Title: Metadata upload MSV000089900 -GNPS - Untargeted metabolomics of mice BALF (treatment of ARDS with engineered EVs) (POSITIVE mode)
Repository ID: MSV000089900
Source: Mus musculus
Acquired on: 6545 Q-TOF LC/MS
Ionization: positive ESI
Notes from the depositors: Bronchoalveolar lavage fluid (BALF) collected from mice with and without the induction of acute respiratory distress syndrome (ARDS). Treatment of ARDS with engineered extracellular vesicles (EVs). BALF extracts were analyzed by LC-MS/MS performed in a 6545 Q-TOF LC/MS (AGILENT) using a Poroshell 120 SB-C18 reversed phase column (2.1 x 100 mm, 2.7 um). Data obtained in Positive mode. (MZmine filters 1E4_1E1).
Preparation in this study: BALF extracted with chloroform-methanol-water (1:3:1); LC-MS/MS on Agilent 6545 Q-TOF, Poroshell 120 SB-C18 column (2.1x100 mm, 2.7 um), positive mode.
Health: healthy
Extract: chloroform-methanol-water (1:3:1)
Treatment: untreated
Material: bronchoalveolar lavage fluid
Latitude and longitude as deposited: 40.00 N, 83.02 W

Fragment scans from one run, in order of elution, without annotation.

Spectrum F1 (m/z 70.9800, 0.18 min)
strong (>30%): 71.050
medium (5-30%): 70.980
weak (<5%): 71.084

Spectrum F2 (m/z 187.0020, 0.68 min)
strong (>30%): 154.982 154.998 168.957 187.002
medium (5-30%): 51.012 136.932 137.084 140.924 168.924 168.986 169.029 169.044 177.906
weak (<5%): 137.034

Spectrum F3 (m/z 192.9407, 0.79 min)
strong (>30%): 192.941
medium (5-30%): 84.960 101.022 128.953 134.938 174.979 178.918
weak (<5%): 112.966 146.939 146.973 147.007 147.977 172.983 183.926

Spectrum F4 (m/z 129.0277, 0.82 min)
strong (>30%): 56.942 84.960 97.005
medium (5-30%): 67.014 68.982 78.961 79.013 82.951 82.961 83.008 85.025 88.953 100.932 100.951

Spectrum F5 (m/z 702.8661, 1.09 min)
strong (>30%): 226.952 362.928
medium (5-30%): 90.976 158.965 294.936 430.914
weak (<5%): 227.952 431.917 498.899 566.887

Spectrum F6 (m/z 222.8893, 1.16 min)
strong (>30%): 164.931 222.887
medium (5-30%): 96.923
weak (<5%): 109.042

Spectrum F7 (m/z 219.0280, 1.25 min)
strong (>30%): 82.945 158.962
medium (5-30%): 60.988 159.016
weak (<5%): 82.982

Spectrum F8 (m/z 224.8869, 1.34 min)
strong (>30%): 224.886
medium (5-30%): 135.001 164.926
weak (<5%): 84.089

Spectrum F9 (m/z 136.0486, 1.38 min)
strong (>30%): 136.048
medium (5-30%): 60.044

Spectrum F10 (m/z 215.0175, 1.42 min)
strong (>30%): 96.920 126.058 215.017
weak (<5%): 96.957

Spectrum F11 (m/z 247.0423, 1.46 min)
strong (>30%): 82.943 186.914 229.028 247.039
medium (5-30%): 76.998 104.103

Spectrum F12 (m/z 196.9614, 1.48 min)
strong (>30%): 80.949 98.984 196.963
weak (<5%): 80.996

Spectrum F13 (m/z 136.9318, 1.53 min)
strong (>30%): 136.931
weak (<5%): 108.988

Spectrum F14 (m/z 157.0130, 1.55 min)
strong (>30%): 53.009 55.016 112.087
medium (5-30%): 59.047 140.141
weak (<5%): 111.054

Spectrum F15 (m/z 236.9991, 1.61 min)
strong (>30%): 62.981 80.946 132.987 158.967 218.935
medium (5-30%): 82.944 136.934 164.116 200.920 200.975 201.901
weak (<5%): 63.006 83.120

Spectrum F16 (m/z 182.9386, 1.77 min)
strong (>30%): 136.930 182.936
medium (5-30%): 118.919 136.985
weak (<5%): 55.015 137.076

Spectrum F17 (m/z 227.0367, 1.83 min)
strong (>30%): 56.965 115.007 150.983
medium (5-30%): 74.928 96.994
weak (<5%): 115.078 115.145 136.937 152.119 168.968 191.059

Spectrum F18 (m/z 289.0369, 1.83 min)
strong (>30%): 136.932 212.984
medium (5-30%): 99.041
weak (<5%): 100.044 118.917 133.018 136.907 142.945 190.996 194.972 194.985 198.989 213.035 242.900

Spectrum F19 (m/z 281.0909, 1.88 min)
strong (>30%): 115.006 128.984 133.010 159.033 164.930 205.034
medium (5-30%): 56.964 100.992 101.028 113.045 186.911 187.029 191.055 205.060

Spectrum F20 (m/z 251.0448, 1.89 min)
strong (>30%): 84.959 115.007 135.002 159.033 161.013
medium (5-30%): 56.964 82.943 100.991 110.974 128.987 133.015 133.962 177.039 205.039

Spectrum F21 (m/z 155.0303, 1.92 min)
strong (>30%): 55.018 64.997 110.976 128.986
medium (5-30%): 55.992 56.965 66.986 74.003 87.012 100.992 111.978
weak (<5%): 79.999 107.008 122.927

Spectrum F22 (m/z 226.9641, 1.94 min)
strong (>30%): 136.931
medium (5-30%): 83.087 99.029 119.026 133.106 136.993 154.989 199.018
weak (<5%): 114.993 118.917 118.985 153.037 180.957

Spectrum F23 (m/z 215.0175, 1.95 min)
strong (>30%): 118.973 133.977 146.982 215.021
medium (5-30%): 118.998 176.075 194.965
weak (<5%): 134.030

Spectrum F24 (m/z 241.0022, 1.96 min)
strong (>30%): 102.127 142.948 150.967
medium (5-30%): 87.011 124.949 138.972 157.031 168.973 190.929 203.038 205.029 222.922
weak (<5%): 142.993 229.161

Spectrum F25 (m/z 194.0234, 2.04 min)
strong (>30%): 194.022
medium (5-30%): 77.037 82.946 149.018 175.998
weak (<5%): 61.918 80.948 85.029 135.098 136.004

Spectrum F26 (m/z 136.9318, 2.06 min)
strong (>30%): 136.931
medium (5-30%): 118.920
weak (<5%): 89.014 106.946 118.976 119.861

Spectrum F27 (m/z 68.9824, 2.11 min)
strong (>30%): 59.469
medium (5-30%): 59.506

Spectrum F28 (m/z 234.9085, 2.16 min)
strong (>30%): 234.910
medium (5-30%): 136.931 163.019 203.025 216.866 216.941 217.001 219.932
weak (<5%): 196.194 196.896 206.970 217.058

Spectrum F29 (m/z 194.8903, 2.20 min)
strong (>30%): 194.890
medium (5-30%): 61.041 151.931 157.931 174.975 176.971
weak (<5%): 135.003 157.965 160.930 163.017 177.026

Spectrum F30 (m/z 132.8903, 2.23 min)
strong (>30%): 101.010 114.987 132.891
medium (5-30%): 68.984 88.969 100.979 102.941 114.087 118.947
weak (<5%): 100.929 101.047

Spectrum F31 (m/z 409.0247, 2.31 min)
strong (>30%): 213.036 215.017 217.021 229.029 257.025 301.014 319.024
medium (5-30%): 185.038 216.019 216.993 273.022 275.033 287.000 391.003

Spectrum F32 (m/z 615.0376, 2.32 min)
strong (>30%): 230.981 317.018 405.000 423.010
medium (5-30%): 168.980 186.991 211.029 237.004 255.016 299.008 319.000 342.998 361.011 386.985

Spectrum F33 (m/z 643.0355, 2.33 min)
strong (>30%): 258.981
medium (5-30%): 154.968 198.960 236.999 451.006
weak (<5%): 112.957 132.986 214.980 242.974 346.984 382.468 431.993 452.008 561.812

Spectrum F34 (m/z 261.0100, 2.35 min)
strong (>30%): 83.031 111.026 127.024 153.005 155.018 171.013 180.999 230.983
medium (5-30%): 99.029 101.008 109.015 136.999 180.002 261.009

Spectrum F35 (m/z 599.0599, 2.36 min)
strong (>30%): 195.050 239.042 301.040 371.010 389.021 407.031
medium (5-30%): 197.030 240.041 241.020 275.026 302.045 303.021 327.018 408.034

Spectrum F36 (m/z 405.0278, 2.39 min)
strong (>30%): 132.988 237.000
medium (5-30%): 103.014 129.018 131.010 135.003 139.003 158.995 167.007 176.977 186.991 189.006 212.011 213.008

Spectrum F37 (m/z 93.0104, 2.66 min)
strong (>30%): 93.013
medium (5-30%): 60.987 63.001 74.932 75.002 83.985
weak (<5%): 56.963 60.949 68.997 84.959

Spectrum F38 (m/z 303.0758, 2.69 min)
strong (>30%): 123.056
medium (5-30%): 177.934 183.913 209.901 213.920 215.058 224.901 227.049 239.106 266.877
weak (<5%): 214.924 221.874 231.817 256.893

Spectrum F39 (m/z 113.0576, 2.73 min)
strong (>30%): 64.983 76.926 81.059
medium (5-30%): 69.018 81.078 113.055
weak (<5%): 81.093

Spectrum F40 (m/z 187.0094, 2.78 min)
strong (>30%): 68.982 98.993 136.931 168.997
medium (5-30%): 58.027 81.015 96.992 106.952 108.968 118.923 128.021 140.965 141.002
weak (<5%): 113.011

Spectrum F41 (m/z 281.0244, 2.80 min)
strong (>30%): 162.999
medium (5-30%): 164.937 180.948 180.996 186.994 190.982 198.929 198.980 216.873 217.010 246.786 262.927 262.996
weak (<5%): 80.949

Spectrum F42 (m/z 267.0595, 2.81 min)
strong (>30%): 124.991 136.931 195.014 203.009 216.938 267.059
medium (5-30%): 84.959 98.970 169.067 220.886 221.030 230.901 234.906 237.137

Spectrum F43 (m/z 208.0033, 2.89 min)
strong (>30%): 56.963 69.032 87.046 106.065 144.028 149.063 163.933 169.000
medium (5-30%): 153.981 172.022
weak (<5%): 87.087

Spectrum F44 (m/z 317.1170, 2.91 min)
strong (>30%): 86.097 132.102
medium (5-30%): 168.012
weak (<5%): 192.945 231.042 235.866 252.882 257.081 263.793 263.856 300.037

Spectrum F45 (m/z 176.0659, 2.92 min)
strong (>30%): 84.045 130.086 146.021 176.069
medium (5-30%): 56.963 111.004
weak (<5%): 84.093

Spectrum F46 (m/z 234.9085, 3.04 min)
strong (>30%): 234.907
medium (5-30%): 80.945 90.980 102.053 126.946 175.018 189.006 216.855 216.909 216.984 220.885 229.939
weak (<5%): 102.065 202.947

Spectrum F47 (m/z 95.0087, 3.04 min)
strong (>30%): 58.953 62.955 62.981 76.928 76.998
medium (5-30%): 75.001 76.963 92.967 92.993
weak (<5%): 63.022 77.030 78.935 93.022

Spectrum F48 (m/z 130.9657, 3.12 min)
strong (>30%): 84.960 130.967
weak (<5%): 114.949

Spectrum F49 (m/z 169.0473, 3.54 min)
strong (>30%): 118.920 136.932
medium (5-30%): 104.944 118.967 119.009 122.950 133.025
weak (<5%): 56.963 67.017 80.994 108.966 123.067 138.977 150.989

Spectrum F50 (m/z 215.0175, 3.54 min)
strong (>30%): 182.938 215.016
medium (5-30%): 84.961 136.931 150.947 186.951
weak (<5%): 182.989 186.828 196.886 196.964

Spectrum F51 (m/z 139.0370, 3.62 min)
strong (>30%): 74.931
medium (5-30%): 68.981 80.947 88.951 89.017 120.954 122.024
weak (<5%): 54.891 74.961 74.973

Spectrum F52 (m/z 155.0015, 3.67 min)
strong (>30%): 123.004 136.931 155.002
medium (5-30%): 56.967 84.961 90.976 101.008 108.984 118.923 122.931 122.975 127.031 137.016 137.138

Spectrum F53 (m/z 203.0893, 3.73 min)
strong (>30%): 138.965 152.981 166.993 170.990 171.063
medium (5-30%): 69.069 74.928 84.959 120.952 122.971 134.941 136.984 156.889 162.908

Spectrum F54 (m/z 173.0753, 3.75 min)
strong (>30%): 68.983 69.070 98.992
medium (5-30%): 76.925 86.993 109.061 118.920 118.936 124.963 136.931 137.042 140.952 141.003 154.972

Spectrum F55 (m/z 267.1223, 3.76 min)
strong (>30%): 145.026 163.038
medium (5-30%): 88.965 90.961 94.972 127.015 136.931 140.982 145.071 216.900 216.944 218.929 231.145 267.122

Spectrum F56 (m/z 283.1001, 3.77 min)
strong (>30%): 179.015
medium (5-30%): 104.941 143.039 163.036 173.066 187.091 220.884 223.069 250.928
weak (<5%): 88.965 115.007 123.016 182.079 225.034

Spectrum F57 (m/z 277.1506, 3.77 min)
strong (>30%): 173.067
medium (5-30%): 84.960 86.991 98.992 124.992 140.918 155.054
weak (<5%): 69.070 80.950 186.921 194.905 198.952 216.956 226.921

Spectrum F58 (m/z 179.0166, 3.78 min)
strong (>30%): 56.965 74.931 84.959 86.976 104.941 125.028
medium (5-30%): 101.006 104.992 117.913 118.986 142.994 143.037 144.010 160.939

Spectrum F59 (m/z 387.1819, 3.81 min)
strong (>30%): 179.016 283.097
medium (5-30%): 104.943 143.038 199.058 201.077 247.124 253.003 254.932 283.005 286.900 290.796 325.938 350.970

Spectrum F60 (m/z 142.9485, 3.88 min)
strong (>30%): 142.948
medium (5-30%): 58.063 83.022 124.932 124.990 126.961
weak (<5%): 83.055 86.976 127.014

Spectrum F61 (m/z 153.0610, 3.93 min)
strong (>30%): 120.953 136.039
medium (5-30%): 56.966 58.960 59.073 67.018 83.011 88.951 90.995 92.048 104.959 105.010 107.026 121.006

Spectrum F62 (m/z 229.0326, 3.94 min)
strong (>30%): 84.959 111.042 112.050 136.933 164.962 178.881 178.898 192.941 210.994
medium (5-30%): 74.930 151.914 169.015 196.857 196.960

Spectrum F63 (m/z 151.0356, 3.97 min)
strong (>30%): 133.025 151.037
medium (5-30%): 62.956 84.960 118.973 118.988 119.011 132.894 132.971 132.990 134.946
weak (<5%): 55.015 134.014 137.017

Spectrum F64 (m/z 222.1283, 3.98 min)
strong (>30%): 84.959 168.893 186.998 222.128
medium (5-30%): 74.059 81.003 130.884 155.903 160.968 186.001 190.939
weak (<5%): 174.874 205.930 211.058

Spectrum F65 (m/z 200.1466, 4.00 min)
strong (>30%): 200.145
medium (5-30%): 74.930 136.930 166.957 167.956 168.957 181.897 181.949 182.138 182.939 183.890
weak (<5%): 130.914 183.235 191.919

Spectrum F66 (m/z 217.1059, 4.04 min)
strong (>30%): 217.104
medium (5-30%): 61.011 118.880 184.827 184.942 199.901
weak (<5%): 57.954 100.096 185.017 185.188 198.980 199.935 201.939 207.861

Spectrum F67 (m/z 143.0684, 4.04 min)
strong (>30%): 56.964 68.997 70.979 74.930 75.004 80.943 83.007 83.019 84.958 94.982 99.945 106.955 110.978 118.920

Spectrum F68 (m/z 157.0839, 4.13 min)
strong (>30%): 157.083
medium (5-30%): 111.007 118.918 136.930

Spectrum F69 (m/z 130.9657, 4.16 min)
strong (>30%): 84.960
medium (5-30%): 54.946 86.974 130.965
weak (<5%): 74.928 84.992 86.950 102.943 103.056

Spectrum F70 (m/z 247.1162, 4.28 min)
strong (>30%): 84.960 215.090 247.117
medium (5-30%): 98.069 136.931 140.986 141.036 164.942 164.955 196.858 196.891 196.988 202.900 210.959

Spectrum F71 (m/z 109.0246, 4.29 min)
strong (>30%): 109.025
medium (5-30%): 64.977 76.928 76.995 79.015 90.979 95.007
weak (<5%): 65.013 79.040 93.028

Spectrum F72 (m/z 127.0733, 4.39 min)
strong (>30%): 75.001 76.999 79.014 95.009
medium (5-30%): 54.986 62.948 62.983 64.998 77.016 80.993 92.993 107.027 109.022 117.930

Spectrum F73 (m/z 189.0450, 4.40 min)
strong (>30%): 84.960
medium (5-30%): 56.965 84.999 86.058 120.956 122.965 129.013 134.945 136.931 140.934 140.949 143.041 144.102 152.978

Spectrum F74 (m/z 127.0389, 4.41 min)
strong (>30%): 76.998 79.013 92.993 94.975 95.008 109.021
medium (5-30%): 70.979 75.003 79.959 89.017 90.981 103.009 107.008 107.030

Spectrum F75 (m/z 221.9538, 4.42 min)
strong (>30%): 205.919 221.955
medium (5-30%): 189.908 194.984 212.985
weak (<5%): 91.054

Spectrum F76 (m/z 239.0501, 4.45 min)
strong (>30%): 118.986 143.041 179.017
medium (5-30%): 84.958 100.035 140.984 160.936 162.895 162.970 165.103 174.953 188.911 188.950 221.950

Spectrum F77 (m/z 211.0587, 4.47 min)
strong (>30%): 84.961 97.027 112.992 134.939 146.957 151.121 164.967 166.047 172.935 174.877
medium (5-30%): 80.952 174.956 176.998 192.098

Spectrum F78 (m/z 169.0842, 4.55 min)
strong (>30%): 118.920 136.932
medium (5-30%): 80.991 119.008 133.024 169.083
weak (<5%): 60.938 74.929 88.955 90.947 103.015 106.945 137.019 151.004

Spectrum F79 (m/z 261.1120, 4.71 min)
strong (>30%): 261.113
medium (5-30%): 82.944 98.978 103.969 110.976 176.936 186.989 206.915 217.105 243.100
weak (<5%): 80.949 180.891 196.855 224.915

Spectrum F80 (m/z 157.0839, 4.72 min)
strong (>30%): 56.963 74.929 92.949 121.006 136.932 157.083
medium (5-30%): 82.964 83.020 89.018

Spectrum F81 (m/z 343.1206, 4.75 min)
strong (>30%): 173.049 209.026 307.144
medium (5-30%): 249.102
weak (<5%): 56.966 102.054 115.007 171.033 197.023 198.961 219.054 269.875 277.860 308.148

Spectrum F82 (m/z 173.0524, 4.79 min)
strong (>30%): 56.965 124.965 136.933
medium (5-30%): 68.982 69.991 84.957 96.995 108.959 108.978 110.941 112.992 115.008 118.925 154.973

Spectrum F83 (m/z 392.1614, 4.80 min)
strong (>30%): 258.065
medium (5-30%): 128.002 200.060 240.051 262.097 344.142 392.157
weak (<5%): 137.986 258.148 300.147 314.138 321.810 339.003 354.857

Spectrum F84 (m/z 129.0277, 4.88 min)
strong (>30%): 129.031
medium (5-30%): 84.960 97.005 100.933
weak (<5%): 84.982 85.014 96.938 100.954 100.999 101.881 109.021 111.043 111.081 118.944

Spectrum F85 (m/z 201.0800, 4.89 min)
strong (>30%): 136.931
medium (5-30%): 74.931 80.945 84.960 106.966 113.059 118.917 138.981 140.959 143.026 150.945 168.955 169.016
weak (<5%): 170.962

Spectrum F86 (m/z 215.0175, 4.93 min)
strong (>30%): 182.939 215.015
medium (5-30%): 136.931 143.032 169.019 180.948 182.911
weak (<5%): 58.064 84.958 125.006 180.853 195.241 196.940 196.984

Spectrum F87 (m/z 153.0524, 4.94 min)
strong (>30%): 84.960 88.953 93.013 102.995 106.991 120.955 122.967
medium (5-30%): 89.018 102.943 104.956 116.927 135.022 136.932 144.932

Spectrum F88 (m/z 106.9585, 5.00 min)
strong (>30%): 59.007 74.931 75.002
medium (5-30%): 59.967 77.016 88.953 89.018 89.040
weak (<5%): 75.036 78.982

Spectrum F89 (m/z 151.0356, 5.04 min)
strong (>30%): 86.962 88.998 103.014 119.008
medium (5-30%): 56.962 57.932 60.987 73.003 84.961 91.055 93.010 106.981 108.072 133.026

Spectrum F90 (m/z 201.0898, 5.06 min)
strong (>30%): 118.920 136.932
medium (5-30%): 122.952 134.940 150.948 153.001 157.081 158.093 168.952 183.084
weak (<5%): 76.927 82.944 154.921 170.875

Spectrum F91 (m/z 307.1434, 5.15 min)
strong (>30%): 115.007 173.048
medium (5-30%): 56.963 61.041 112.990 129.101 171.033 206.901 210.853 231.941 256.902 257.100 275.108 276.114
